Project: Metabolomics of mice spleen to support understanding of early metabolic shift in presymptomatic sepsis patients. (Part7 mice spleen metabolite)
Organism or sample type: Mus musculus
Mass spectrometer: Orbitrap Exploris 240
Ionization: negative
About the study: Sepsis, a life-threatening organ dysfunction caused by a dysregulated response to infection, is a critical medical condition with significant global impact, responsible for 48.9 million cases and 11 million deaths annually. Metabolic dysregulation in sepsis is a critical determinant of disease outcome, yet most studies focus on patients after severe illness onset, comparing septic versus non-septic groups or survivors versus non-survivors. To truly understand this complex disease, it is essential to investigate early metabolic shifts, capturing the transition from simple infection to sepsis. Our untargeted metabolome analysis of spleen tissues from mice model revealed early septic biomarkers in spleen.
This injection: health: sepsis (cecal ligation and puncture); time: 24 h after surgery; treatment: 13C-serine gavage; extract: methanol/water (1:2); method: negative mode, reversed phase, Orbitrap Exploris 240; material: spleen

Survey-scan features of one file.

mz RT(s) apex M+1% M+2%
304.152 330 1.2e5 - -
436.161 330 1.0e5 - -
363.050 330 9.1e4 - -
265.083 330 7.6e4 - -
385.032 330 6.3e4 - -
350.157 330 6.2e4 - -
528.268 331 3.8e5 - -
308.023 331 3.1e5 - -
352.100 331 3.0e5 - -
459.210 331 1.9e5 - -
297.995 331 1.8e5 - -
475.983 331 1.3e5 29 -
443.161 331 1.3e5 - -
273.055 331 1.2e5 - -
360.177 331 1.1e5 - -
310.021 331 1.0e5 - -
463.982 331 1.0e5 - -
299.992 331 9.8e4 - -
442.173 331 7.6e4 - -
707.407 331 6.7e4 - -
199.007 331 6.5e4 - -
445.175 331 5.6e5 20 -
414.212 331 5.3e5 - -
640.253 331 4.6e5 36 -
89.024 331 4.1e5 - -
85.029 331 2.8e5 - -
503.101 331 1.9e5 23 34
461.220 331 1.7e5 - -
382.011 331 1.3e5 - -
638.363 331 1.2e5 - -
405.073 331 1.1e5 - -
171.116 331 1.0e5 - -
435.147 331 1.0e5 - -
300.066 331 9.2e4 - -
154.089 331 8.9e4 - -
384.010 331 8.4e4 - -
331.115 331 8.1e4 - -
511.134 331 7.5e4 - -
467.125 331 7.5e4 - -
240.109 331 7.1e4 - -
321.067 331 7.1e4 - -
359.055 331 6.5e4 - -
341.008 331 6.3e4 - -
455.214 331 6.2e4 - -
203.087 331 6.1e4 - -
365.948 332 3.8e5 - -
357.052 332 3.3e5 - -
536.085 332 2.9e5 - -
267.080 332 2.6e5 - -
367.945 332 2.6e5 18 -
329.057 332 2.1e5 - -
125.036 332 1.7e5 - -
399.083 332 1.7e5 - -
572.062 332 1.5e5 - -
288.156 332 8.6e4 - -
486.938 332 8.2e4 - -
316.057 332 6.8e4 - -
388.173 332 6.8e4 - -
403.922 332 6.7e4 - -
110.976 332 6.4e4 - -
407.193 332 6.2e4 - -
320.173 333 5.7e5 - -
766.422 333 1.0e5 - -
371.266 333 4.4e5 - -
624.153 333 3.9e5 40 -
274.141 333 2.1e5 - -
362.139 333 1.4e5 - -
555.191 333 1.4e5 - -
567.253 333 1.3e5 - -
472.289 333 8.5e4 - -
301.152 333 8.1e4 - -
332.183 333 8.1e4 - -
453.170 333 8.1e4 - -
723.309 333 7.4e4 - -
387.237 333 7.2e4 - -
375.189 333 6.4e4 - -
667.376 333 6.1e4 - -
351.005 334 5.4e5 18 -
419.047 334 5.2e5 - -
147.045 334 4.8e5 - -
406.162 334 4.6e5 28 -
289.945 334 3.7e5 11 66
467.933 334 3.2e5 31 -
418.039 334 3.1e5 - -
601.197 334 2.7e5 37 -
232.931 334 2.5e5 12 -
416.252 334 2.4e5 - -
318.167 334 2.4e5 - -
375.225 334 2.0e5 - -
462.257 334 2.0e5 - -
188.941 334 1.8e5 - -
421.044 334 1.7e5 - -
213.124 334 1.7e5 - -
329.220 334 1.7e5 - -
157.931 334 1.1e5 - -
229.937 334 1.0e5 - -
232.059 334 1.0e5 - -
294.030 334 9.3e4 - -
185.947 334 9.2e4 - -
143.952 334 9.2e4 - -
365.160 334 8.8e4 - -
308.006 334 8.7e4 - -
575.006 334 8.2e4 - -
175.942 334 7.6e4 - -
253.968 334 6.6e4 - -
187.109 334 6.6e4 - -
374.049 334 6.2e4 - -
713.223 334 5.3e5 30 -
384.078 334 4.6e5 23 -
265.004 334 3.7e5 - -
810.340 334 3.6e5 41 -
302.172 334 3.5e5 - -
497.063 334 2.5e5 25 -
796.264 334 2.3e5 - -
426.073 334 2.1e5 44 -
332.146 334 2.1e5 - -
318.010 334 1.8e5 - -
388.199 334 1.6e5 - -
472.078 334 1.1e5 - -
304.134 334 1.0e5 - -
480.247 334 9.7e4 - -
315.167 334 8.6e4 - -
254.976 334 8.1e4 - -
420.035 334 7.8e4 - -
280.041 334 6.1e4 - -
676.188 335 4.4e5 - -
501.080 335 4.3e5 35 31
361.105 335 3.4e5 - -
244.130 335 2.8e5 - -
302.136 335 2.6e5 - -
359.194 335 2.1e5 - -
542.061 335 1.7e5 37 -
496.055 335 1.6e5 - -
337.008 335 1.4e5 - -
584.121 335 1.1e5 - -
371.242 335 1.0e5 - -
388.040 335 9.9e4 - -
466.111 335 9.7e4 - -
377.989 335 9.6e4 - -
434.241 335 9.3e4 - -
455.933 335 8.9e4 - -
395.170 335 8.8e4 - -
312.951 335 8.7e4 - -
315.100 335 7.9e4 - -
367.960 335 7.9e4 - -
509.113 335 7.5e4 - -
322.979 335 7.3e4 - -
306.999 335 6.6e4 - -
382.006 336 4.8e5 12 36
553.293 336 2.3e5 76 -
371.977 336 1.8e5 - -
347.037 336 1.4e5 - -
298.966 336 1.4e5 - -
600.372 336 1.3e5 - -
373.974 336 1.1e5 - -
372.985 336 9.6e4 - -
354.999 336 9.3e4 - -
473.187 336 8.7e4 - -
466.242 336 7.1e4 - -
902.458 336 6.9e4 - -
471.294 336 6.7e4 - -
346.029 336 6.6e4 - -
544.293 336 4.0e5 28 -
400.170 336 3.5e5 - -
322.154 336 1.1e5 - -
415.231 336 8.3e4 - -
135.902 337 5.6e5 - -
258.146 337 4.1e5 15 -
452.192 337 2.4e5 - -
125.873 337 2.2e5 - -
530.208 337 1.9e5 - -
127.870 337 1.4e5 - -
164.836 337 1.1e5 - -
157.872 337 1.0e5 - -
307.856 337 8.7e4 - -
479.211 337 8.4e4 - -
416.215 337 8.1e4 - -
192.993 337 7.3e4 - -
454.188 337 6.8e4 - -
153.900 337 6.2e4 - -
207.837 337 6.2e4 - -
225.897 338 5.1e5 - -
316.151 338 3.7e5 16 -
346.047 338 3.7e5 16 -
162.839 338 3.4e5 - -
336.018 338 2.8e5 - -
132.868 338 2.5e5 - -
336.859 338 2.3e5 - -
215.868 338 2.2e5 - -
207.931 338 1.9e5 - -
346.209 338 1.7e5 - -
137.899 338 1.7e5 - -
229.874 338 1.6e5 - -
180.973 338 1.6e5 - -
155.874 338 1.5e5 - -
217.866 338 1.5e5 - -
325.990 338 1.4e5 - -
430.144 338 8.8e4 - -
338.015 338 8.0e4 - -
197.902 338 8.0e4 - -
300.204 338 7.9e4 - -
291.021 338 7.2e4 - -
185.845 338 7.2e4 - -
300.042 338 6.4e4 - -
231.871 338 6.1e4 - -
520.300 338 1.9e5 - -
442.032 338 1.7e5 - -
766.349 338 1.7e5 37 -
332.183 338 1.5e5 - -
402.149 338 1.1e5 - -
256.955 338 1.1e5 - -
183.848 338 1.0e5 - -
881.376 338 9.5e4 - -
187.861 338 8.8e4 - -
440.185 338 7.4e4 - -
381.163 339 5.0e5 16 -
318.167 339 3.9e5 - -
274.141 339 3.3e5 - -
288.157 339 1.7e5 - -
364.173 339 1.3e5 - -
700.335 339 7.5e4 119 -
212.104 339 7.0e4 - -
609.337 340 2.3e5 - -
414.029 340 1.2e5 - -
457.192 340 6.6e4 - -
344.183 340 4.0e5 - -
317.126 340 3.4e5 - -
272.162 340 2.0e5 - -
424.058 340 1.9e5 - -
393.128 340 1.6e5 - -
536.294 340 1.4e5 - -
292.130 340 1.1e5 - -
379.175 340 8.9e4 - -
389.183 340 8.3e4 - -
379.060 340 7.9e4 - -
386.154 340 6.2e4 - -
306.008 341 5.5e5 - -
331.112 341 5.5e5 16 -
341.984 341 2.8e5 30 72
399.225 341 2.7e5 - -
488.158 341 2.7e5 35 -
524.135 341 2.4e5 - -
317.045 341 2.1e5 - -
220.129 341 2.1e5 - -
308.005 341 1.5e5 - -
285.107 341 1.3e5 - -
307.016 341 1.3e5 - -
399.272 341 1.3e5 - -
360.178 341 1.1e5 - -
380.230 341 9.7e4 - -
319.045 341 9.2e4 - -
385.032 341 8.0e4 - -
218.117 341 7.7e4 - -
312.042 341 6.5e4 - -
681.345 341 6.4e4 - -
245.097 341 6.3e4 - -
349.152 342 2.6e5 - -
436.134 342 1.3e5 - -
329.183 342 1.1e5 - -
514.213 342 8.2e4 - -
322.141 342 7.1e4 - -
180.900 342 2.1e5 - -
910.938 342 6.5e4 94 -
231.135 343 4.8e5 - -
352.164 343 1.7e5 - -
379.184 343 1.6e5 - -
441.176 343 1.6e5 - -
563.245 343 9.7e4 - -
503.197 343 9.5e4 - -
519.192 343 9.0e4 - -
595.182 343 8.6e4 - -
528.268 343 8.0e4 - -
608.269 343 7.4e4 - -
425.181 343 6.6e4 - -
373.209 344 2.4e5 - -
346.162 344 1.0e5 - -
487.202 344 8.8e4 - -
219.845 344 8.7e4 - -
349.868 344 7.7e4 - -
428.288 344 6.7e4 - -
358.123 344 3.6e5 - -
389.053 344 2.8e5 - -
379.024 344 1.8e5 - -
338.184 344 1.7e5 - -
896.998 344 1.6e5 114 -
177.957 344 1.6e5 - -
354.144 344 1.3e5 - -
452.176 344 1.2e5 - -
432.160 344 1.2e5 - -
368.995 344 1.2e5 - -
344.055 344 1.1e5 - -
943.007 344 8.3e4 111 -
131.035 344 8.2e4 - -
374.160 344 7.8e4 - -
375.171 344 7.7e4 - -
92.920 344 6.9e4 - -
370.992 344 6.4e4 - -
312.118 344 6.2e4 - -
904.516 345 4.4e5 103 -
580.285 345 3.2e5 24 -
136.910 345 2.5e5 - -
126.881 345 2.1e5 - -
239.903 345 1.7e5 - -
227.894 345 1.7e5 - -
170.871 345 1.7e5 - -
128.878 345 1.4e5 - -
172.868 345 1.2e5 - -
483.221 345 1.2e5 - -
326.830 345 9.6e4 - -
371.266 345 9.5e4 - -
138.907 345 8.3e4 - -
257.914 345 7.8e4 - -
314.172 345 7.4e4 - -
182.897 345 7.4e4 - -
193.877 345 6.8e4 - -
149.887 345 6.4e4 - -
273.109 346 5.5e5 14 -
160.842 346 3.1e5 - -
487.118 346 2.1e5 - -
387.102 346 1.5e5 - -
409.102 346 8.3e4 - -
309.109 346 7.3e4 - -
248.887 346 7.0e4 - -
167.928 346 6.1e4 - -
410.205 346 2.1e5 - -
373.123 346 1.7e5 - -
357.214 346 1.6e5 - -
424.058 346 1.0e5 - -
302.172 346 9.1e4 - -
391.112 346 7.7e4 - -
377.044 346 7.4e4 - -
358.047 346 7.2e4 - -
369.031 346 7.1e4 - -
349.026 346 6.3e4 - -
358.198 347 4.6e5 14 -
403.068 347 2.0e5 - -
290.115 347 1.9e5 - -
372.139 347 1.5e5 - -
358.070 347 1.1e5 - -
342.968 347 8.3e4 - -
383.011 347 7.2e4 - -
478.241 347 6.5e4 - -
437.214 348 5.0e5 - -
454.220 348 4.8e5 - -
543.108 348 4.0e5 - -
306.992 348 3.0e5 - -
471.225 348 2.9e5 - -
271.015 348 2.3e5 - -
88.040 348 2.3e5 - -
335.034 348 1.9e5 - -
308.000 348 1.9e5 - -
350.172 348 1.3e5 - -
281.099 348 1.2e5 - -
393.039 348 1.1e5 - -
343.976 348 1.1e5 - -
317.020 348 1.0e5 - -
254.080 348 7.9e4 - -
308.988 348 7.8e4 - -
376.037 348 7.4e4 - -
349.102 348 7.3e4 - -
288.156 348 7.1e4 - -
272.023 348 6.9e4 - -
327.002 348 6.3e4 - -
359.974 348 3.9e5 35 69
560.114 348 3.1e5 - -
570.142 348 2.5e5 - -
325.005 348 1.8e5 - -
331.141 348 1.5e5 - -
377.183 348 1.4e5 - -
334.025 348 1.2e5 - -
303.096 348 1.1e5 - -
337.034 348 9.9e4 - -
466.223 348 9.4e4 - -
480.964 348 8.7e4 - -
351.078 348 8.0e4 - -
378.036 348 7.7e4 - -
591.316 348 7.4e4 - -
925.029 349 2.5e5 90 -
382.101 349 2.4e5 - -
392.035 349 2.0e5 - -
204.124 349 1.9e5 - -
386.205 349 1.6e5 - -
382.006 349 1.3e5 - -
385.009 349 1.3e5 35 -
572.118 349 1.1e5 - -
323.998 349 1.0e5 - -
948.032 349 1.0e5 127 -
272.162 349 7.4e4 - -
274.141 349 6.8e4 - -
316.151 349 6.5e4 - -
332.031 350 4.6e5 - -
286.177 350 3.1e5 14 -
322.003 350 2.8e5 - -
402.178 350 2.0e5 31 -
398.183 350 1.3e5 30 -
226.120 350 1.1e5 - -
398.155 350 8.4e4 - -
366.016 350 3.5e5 - -
355.987 350 2.3e5 - -
917.532 350 1.4e5 - -
